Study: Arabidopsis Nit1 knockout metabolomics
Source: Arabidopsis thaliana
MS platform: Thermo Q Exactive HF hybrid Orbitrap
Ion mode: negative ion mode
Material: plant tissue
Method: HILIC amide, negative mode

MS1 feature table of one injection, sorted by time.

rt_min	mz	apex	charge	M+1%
1.37	304.083	3.5e6	1	18
1.37	263.090	3.1e6	1	9
1.37	389.124	3.0e6	1	19
1.37	340.059	3.0e6	-	-
1.37	288.999	2.0e6	-	-
1.37	91.002	1.9e6	-	-
1.37	210.008	1.3e6	-	-
1.37	429.104	1.3e6	-	-
1.37	339.997	1.1e6	-	-
1.37	116.049	1.0e6	-	-
1.37	342.056	8.6e5	-	-
1.37	419.135	8.0e5	1	23
1.37	383.099	7.8e5	-	-
1.37	142.998	7.0e5	-	-
1.37	418.076	6.9e5	-	-
1.37	157.013	6.8e5	-	-
1.37	112.987	5.8e5	-	-
1.37	281.140	4.1e5	-	-
1.37	373.021	3.9e5	-	-
1.37	290.995	2.8e5	-	-
1.38	95.024	1.1e6	-	-
1.38	207.051	1.1e6	-	-
1.38	446.094	8.4e5	-	-
1.38	419.076	7.5e5	-	-
1.38	251.041	5.5e5	-	-
1.38	172.097	5.3e5	-	-
1.38	249.074	4.8e5	-	-
1.38	299.041	4.0e5	-	-
1.38	143.034	3.6e5	-	-
1.38	100.987	3.6e5	-	-
1.38	254.067	2.6e5	-	-
1.39	274.984	2.2e6	-	-
1.39	257.067	1.1e6	1	13
1.39	325.981	8.0e5	-	-
1.39	162.838	7.4e5	-	-
1.39	197.807	6.5e5	-	-
1.39	190.928	5.0e5	-	-
1.39	621.438	4.0e5	-	-
1.39	214.880	3.0e5	-	-
1.40	245.030	2.0e6	1	10
1.40	320.062	1.5e6	1	12
1.40	308.026	9.1e5	-	-
1.40	144.029	8.7e5	-	-
1.40	160.841	7.2e5	-	-
1.40	187.860	6.6e5	-	-
1.40	204.051	6.1e5	-	-
1.40	195.810	5.8e5	-	-
1.40	371.060	5.8e5	-	-
1.40	189.857	4.5e5	-	-
1.40	146.938	4.2e5	-	-
1.40	190.062	4.0e5	-	-
1.40	359.024	3.3e5	-	-
1.40	146.965	3.2e5	-	-
1.40	294.047	2.7e5	-	-
1.40	308.063	1.1e6	-	-
1.40	281.043	8.8e5	-	-
1.40	116.927	7.4e5	-	-
1.40	359.060	4.3e5	-	-
1.40	283.040	2.8e5	-	-
1.41	654.169	8.5e5	1	32
1.41	126.904	8.2e5	-	-
1.41	161.045	6.8e5	-	-
1.42	65.686	6.1e5	-	-
1.42	98.023	2.8e5	-	-
1.43	128.034	1.9e6	-	-
1.43	231.931	9.7e5	-	-
1.43	418.099	6.3e5	1	20
1.43	281.007	5.3e5	-	-
1.43	745.504	4.2e5	1	41
1.43	295.082	3.8e5	1	18
1.43	187.941	2.9e5	-	-
1.43	87.007	2.7e5	-	-
1.43	226.996	2.6e5	-	-
1.44	101.023	1.8e6	1	5
1.44	98.024	1.2e6	1	6
1.44	111.008	1.1e6	1	5
1.44	73.028	7.6e5	-	-
1.45	293.044	1.9e6	-	-
1.45	415.049	7.9e5	1	12
1.45	165.022	6.3e5	-	-
1.45	295.040	5.7e5	1	13
1.45	197.045	4.5e5	-	-
1.45	391.080	4.4e5	1	17
1.45	117.055	3.8e5	-	-
1.45	101.933	3.4e5	-	-
1.45	401.109	3.2e5	1	22
1.45	128.034	1.9e6	-	-
1.45	352.053	1.2e6	1	12
1.45	743.488	7.5e5	1	41
1.45	388.030	6.8e5	1	14
1.45	231.014	4.5e5	1	12
1.48	142.998	2.7e6	1	5
1.48	173.008	2.4e6	1	7
1.48	155.034	1.2e6	-	-
1.48	112.987	4.9e5	1	5
1.48	251.992	4.6e5	-	-
1.48	216.015	3.7e5	1	9
1.48	99.925	3.0e5	-	-
1.48	279.011	2.7e5	-	-
1.49	100.932	3.6e6	-	-
1.49	239.031	1.6e6	1	10
1.49	113.023	1.5e6	1	5
1.49	277.123	1.3e6	1	10
1.49	144.922	1.2e6	1	2
1.49	313.100	8.7e5	1	11
1.49	116.927	8.5e5	-	-
1.49	115.920	8.4e5	-	-
1.49	340.118	6.2e5	1	10
1.49	302.027	4.0e5	1	10
1.49	134.894	3.8e5	-	-
1.49	236.005	3.3e5	-	-
1.49	111.044	2.8e6	1	6
1.49	329.052	3.6e5	1	20
1.50	117.055	2.5e6	1	5
1.50	157.050	6.0e5	1	8
1.50	257.819	3.1e5	-	-
1.50	138.055	3.0e5	1	9
1.51	115.920	7.2e5	-	-
1.51	255.822	3.5e5	-	-
1.51	126.952	3.3e5	-	-
1.52	127.003	2.6e5	-	-
1.54	214.013	2.8e5	-	-
1.54	173.081	5.4e5	-	-
1.55	137.023	2.4e6	1	8
1.55	99.044	7.2e5	1	7
1.55	143.034	5.1e5	1	5
1.56	144.044	7.0e5	-	-
1.57	145.050	1.1e6	1	7
1.58	173.020	1.2e6	1	6
1.58	139.050	4.0e5	-	-
1.58	151.039	9.4e5	1	8
1.58	210.008	8.7e5	1	6
1.58	221.045	5.7e5	1	13
1.58	331.010	3.8e5	1	12
1.58	303.991	3.4e5	-	-
1.59	741.473	9.8e5	1	45
1.59	83.024	6.9e5	-	-
1.59	197.022	2.7e5	-	-
1.60	115.002	3.0e6	-	-
1.60	161.045	8.4e5	1	7
1.61	164.020	1.4e6	-	-
1.61	205.035	1.2e6	1	7
1.61	100.003	6.8e5	-	-
1.62	128.034	1.9e6	-	-
1.62	83.024	9.4e5	1	3
1.62	315.030	3.2e5	1	35
1.63	184.061	2.2e6	1	9
1.63	226.003	1.3e6	1	7
1.63	72.992	8.3e5	1	1
1.63	235.997	5.3e5	-	-
1.64	82.953	5.3e5	-	-
1.65	115.002	3.8e6	-	-
1.65	129.018	2.3e6	-	-
1.65	71.013	7.2e5	1	4
1.65	111.008	2.6e5	-	-
1.66	134.864	2.2e6	-	-
1.66	196.025	1.2e6	1	9
1.66	186.113	5.7e5	1	10
1.66	101.023	5.3e5	-	-
1.67	180.923	6.5e5	-	-
1.67	401.124	5.0e5	1	24
1.67	73.028	3.9e5	-	-
1.67	182.921	3.7e5	-	-
1.67	124.039	3.5e5	1	6
1.68	103.039	3.4e6	1	5
1.68	136.862	2.4e6	-	-
1.68	159.065	1.5e6	1	7
1.68	98.906	8.5e5	-	-
1.68	169.833	8.4e5	-	-
1.68	232.764	8.0e5	-	-
1.68	167.836	6.8e5	-	-
1.68	234.761	4.9e5	-	-
1.68	230.766	4.8e5	-	-
1.68	155.873	4.5e5	-	-
1.68	171.831	4.1e5	-	-
1.68	155.034	4.0e5	1	9
1.68	138.859	3.8e5	-	-
1.68	108.934	3.6e5	-	-
1.68	100.904	3.3e5	-	-
1.68	123.901	2.9e5	-	-
1.68	223.798	2.6e5	-	-
1.69	175.024	2.3e6	1	7
1.70	115.003	3.6e6	-	-
1.70	137.035	1.4e6	1	7
1.70	294.047	3.8e5	1	8
1.70	267.028	1.0e6	1	11
1.72	61.987	3.4e6	-	-
1.72	115.920	6.1e5	-	-
1.73	211.988	8.0e5	1	4
1.73	112.984	7.0e5	-	-
1.73	116.927	6.9e5	-	-
1.73	180.033	2.7e5	-	-
1.74	100.932	2.3e6	-	-
1.74	207.051	1.2e6	1	10
1.74	171.011	4.2e5	1	8
1.74	297.138	3.9e5	1	13
1.74	101.933	2.7e5	-	-
1.76	260.057	5.0e5	1	14
1.76	89.023	4.5e5	-	-
1.76	101.023	4.4e5	-	-
